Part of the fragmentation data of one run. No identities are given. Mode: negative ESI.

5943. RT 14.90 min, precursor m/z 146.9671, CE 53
50.014,0.033
58.959,0.077
61.988,1.000
66.971,0.033
87.926,0.074
89.025,0.060
102.950,0.082
124.972,0.044
127.927,0.041
128.014,0.041

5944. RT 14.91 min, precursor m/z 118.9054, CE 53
54.007,0.844
56.942,0.856
64.963,0.784
67.991,1.000
84.097,0.797
87.927,0.876

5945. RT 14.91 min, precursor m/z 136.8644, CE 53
63.517,0.163
63.973,0.143
93.036,0.808
98.521,0.175
113.179,0.159
136.864,1.000

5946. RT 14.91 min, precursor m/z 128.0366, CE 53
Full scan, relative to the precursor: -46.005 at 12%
55.045,0.234
104.963,0.287
128.037,1.000

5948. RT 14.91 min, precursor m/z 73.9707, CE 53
66.064,1.000

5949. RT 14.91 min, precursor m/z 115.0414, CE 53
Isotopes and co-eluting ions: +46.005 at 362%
51.360,0.797
53.214,0.654
57.819,0.747
61.009,1.000
80.310,0.802
95.221,0.766
105.927,0.887
108.035,0.816

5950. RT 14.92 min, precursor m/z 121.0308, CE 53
51.793,0.210
82.585,0.242
82.772,0.204
91.972,0.223
97.071,0.228
121.031,1.000

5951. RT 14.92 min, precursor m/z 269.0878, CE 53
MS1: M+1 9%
64.405,0.657
89.025,1.000
93.920,0.594
108.075,0.629
175.750,0.647

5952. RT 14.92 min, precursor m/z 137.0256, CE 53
77.089,0.302
93.035,1.000
120.848,0.238
120.860,0.275

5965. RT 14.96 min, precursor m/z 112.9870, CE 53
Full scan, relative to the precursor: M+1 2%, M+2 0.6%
54.747,0.061
55.774,0.053
68.996,1.000
71.016,0.062
77.521,0.063
85.030,0.097
89.218,0.059

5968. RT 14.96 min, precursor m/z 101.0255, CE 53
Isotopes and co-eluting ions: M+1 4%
57.050,0.367
59.014,0.665
73.030,1.000
101.026,0.546

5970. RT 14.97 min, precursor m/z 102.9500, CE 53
57.034,0.309
59.014,1.000
73.030,0.247

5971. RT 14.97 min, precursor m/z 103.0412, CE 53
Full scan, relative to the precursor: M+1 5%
59.014,0.963
71.070,0.826
78.879,1.000
97.023,0.823
98.002,0.866

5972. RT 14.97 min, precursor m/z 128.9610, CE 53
50.719,0.407
58.231,0.469
62.158,0.452
64.923,0.450
71.114,0.612
75.064,0.468
84.944,1.000
121.439,0.496

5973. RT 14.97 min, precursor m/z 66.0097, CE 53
66.010,1.000

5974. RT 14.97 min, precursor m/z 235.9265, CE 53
63.605,0.770
85.739,0.837
91.973,1.000
116.107,0.926

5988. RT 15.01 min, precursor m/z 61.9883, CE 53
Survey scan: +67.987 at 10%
61.988,1.000

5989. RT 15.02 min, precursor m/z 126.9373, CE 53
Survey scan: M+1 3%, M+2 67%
54.921,0.281
65.829,0.291
82.947,1.000
84.137,0.338

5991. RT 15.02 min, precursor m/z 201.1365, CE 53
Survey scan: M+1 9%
51.310,0.162
53.508,0.159
55.759,0.174
56.498,0.198
69.107,0.182
74.402,0.174
86.669,0.190
89.025,1.000
91.976,0.263
106.434,0.182
112.677,0.177
188.427,0.206
197.951,0.198

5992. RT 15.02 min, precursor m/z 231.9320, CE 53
53.204,0.745
53.648,0.872
64.862,1.000
87.073,0.976

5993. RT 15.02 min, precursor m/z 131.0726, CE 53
55.498,0.218
59.198,0.220
59.239,0.287
59.705,0.270
72.689,0.250
73.397,0.276
74.633,0.276
74.994,0.559
75.981,0.271
93.780,0.312
100.609,0.292
102.990,1.000
126.729,0.308

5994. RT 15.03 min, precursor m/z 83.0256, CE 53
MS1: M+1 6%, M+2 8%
59.091,0.310
71.764,0.372
79.169,0.340
83.026,1.000

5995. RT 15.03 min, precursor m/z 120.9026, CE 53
51.448,1.000
77.730,0.942
80.807,0.797
99.660,0.874

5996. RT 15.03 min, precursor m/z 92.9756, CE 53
55.251,1.000

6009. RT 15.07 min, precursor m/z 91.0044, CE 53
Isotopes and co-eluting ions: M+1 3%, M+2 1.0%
50.725,0.740
54.063,0.712
57.158,0.772
60.176,0.814
62.522,0.753
65.241,1.000
72.489,0.826
73.353,0.842
85.332,0.923
85.567,0.859

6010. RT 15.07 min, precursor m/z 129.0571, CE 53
57.895,0.316
60.012,0.286
84.944,1.000
120.923,0.390

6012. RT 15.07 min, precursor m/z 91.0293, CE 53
51.499,0.230
58.246,0.287
67.643,0.272
91.029,1.000

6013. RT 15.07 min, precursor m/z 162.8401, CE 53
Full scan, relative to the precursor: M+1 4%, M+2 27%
61.964,0.511
76.051,0.603
112.962,0.585
162.841,1.000

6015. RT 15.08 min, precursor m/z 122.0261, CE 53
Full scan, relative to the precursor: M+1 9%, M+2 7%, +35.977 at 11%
58.940,0.403
61.988,1.000
81.101,0.605
94.030,0.653

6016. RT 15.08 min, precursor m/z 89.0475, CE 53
71.014,1.000
87.010,0.659

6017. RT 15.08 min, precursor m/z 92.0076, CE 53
70.343,0.939
77.729,1.000

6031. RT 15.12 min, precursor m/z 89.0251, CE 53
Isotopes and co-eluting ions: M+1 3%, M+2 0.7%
71.014,0.030
87.010,0.017
89.025,1.000

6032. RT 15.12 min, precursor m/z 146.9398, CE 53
52.911,0.036
61.988,1.000
63.613,0.043
102.950,0.056

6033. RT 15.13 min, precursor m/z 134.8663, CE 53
75.009,0.168
108.899,0.082
114.092,0.078
134.867,1.000

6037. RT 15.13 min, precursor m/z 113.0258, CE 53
58.731,0.053
68.996,1.000
82.540,0.052
85.030,0.074
85.838,0.059

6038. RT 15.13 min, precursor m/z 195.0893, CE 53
70.064,0.661
91.975,0.751
97.042,1.000

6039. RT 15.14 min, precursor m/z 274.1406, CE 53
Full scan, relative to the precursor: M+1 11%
64.074,0.657
78.105,0.704
147.157,0.909
180.145,0.812
251.973,0.811
274.138,1.000

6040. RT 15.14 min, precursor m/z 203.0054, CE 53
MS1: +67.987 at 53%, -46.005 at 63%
53.034,0.253
79.987,0.232
111.880,0.274
129.006,1.000
133.022,0.345
158.153,0.332

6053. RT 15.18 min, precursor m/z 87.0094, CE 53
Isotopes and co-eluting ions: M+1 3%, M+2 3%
65.853,0.182
72.489,0.199
77.928,0.195
87.009,1.000

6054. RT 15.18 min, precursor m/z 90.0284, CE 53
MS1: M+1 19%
54.067,0.035
54.476,0.037
80.982,0.041
90.028,1.000

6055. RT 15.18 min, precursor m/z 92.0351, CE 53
55.462,0.050
59.986,0.044
63.410,0.049
68.722,0.049
73.230,0.048
76.884,0.059
82.845,0.052
92.035,1.000

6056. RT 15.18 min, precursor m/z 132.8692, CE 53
50.619,0.077
52.547,0.080
53.560,0.082
59.223,0.079
121.777,0.089
132.869,1.000

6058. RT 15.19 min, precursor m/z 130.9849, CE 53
74.994,0.720
85.067,0.411
102.990,1.000

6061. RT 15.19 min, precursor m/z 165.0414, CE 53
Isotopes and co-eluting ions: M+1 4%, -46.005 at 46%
58.833,0.834
73.526,0.736
75.009,1.000
80.271,0.803
80.670,0.760

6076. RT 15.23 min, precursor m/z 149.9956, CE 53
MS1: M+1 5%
80.923,0.675
99.915,0.603
120.972,0.630
149.995,1.000

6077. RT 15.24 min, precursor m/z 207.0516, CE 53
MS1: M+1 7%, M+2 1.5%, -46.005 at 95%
57.940,0.873
91.974,1.000
96.113,0.802
161.184,0.811
175.088,0.839
202.165,0.955

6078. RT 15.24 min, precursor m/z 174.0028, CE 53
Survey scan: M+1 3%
60.938,0.035
61.988,1.000
96.995,0.039
114.844,0.043
116.052,0.040
170.193,0.044

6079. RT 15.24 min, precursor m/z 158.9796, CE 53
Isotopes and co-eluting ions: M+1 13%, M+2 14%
55.995,0.258
59.014,0.623
73.030,0.626
85.030,0.283
104.987,1.000
132.982,0.859

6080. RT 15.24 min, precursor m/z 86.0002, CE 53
54.175,0.327
73.277,0.295
80.371,0.322
86.000,1.000

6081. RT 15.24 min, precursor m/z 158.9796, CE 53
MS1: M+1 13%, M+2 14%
50.469,0.282
55.581,0.301
56.855,0.275
60.318,0.275
66.424,0.308
98.620,0.338
103.991,1.000
109.729,0.321
127.890,0.344
131.986,0.922

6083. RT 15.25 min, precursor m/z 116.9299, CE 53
59.014,0.320
71.051,0.337
73.030,0.393
91.975,0.338
99.927,0.863
116.930,1.000

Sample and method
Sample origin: Rattus norvegicus
Acquired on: Thermo Q Exactive Orbitrap
Sample: material: serum; health: control (group housed); time: 3 weeks treatment; treatment: vehicle (saline); group: Control; chromatography: HILIC; SeQuant ZIC-HILIC (150 x 2.1mm,5um)
Project: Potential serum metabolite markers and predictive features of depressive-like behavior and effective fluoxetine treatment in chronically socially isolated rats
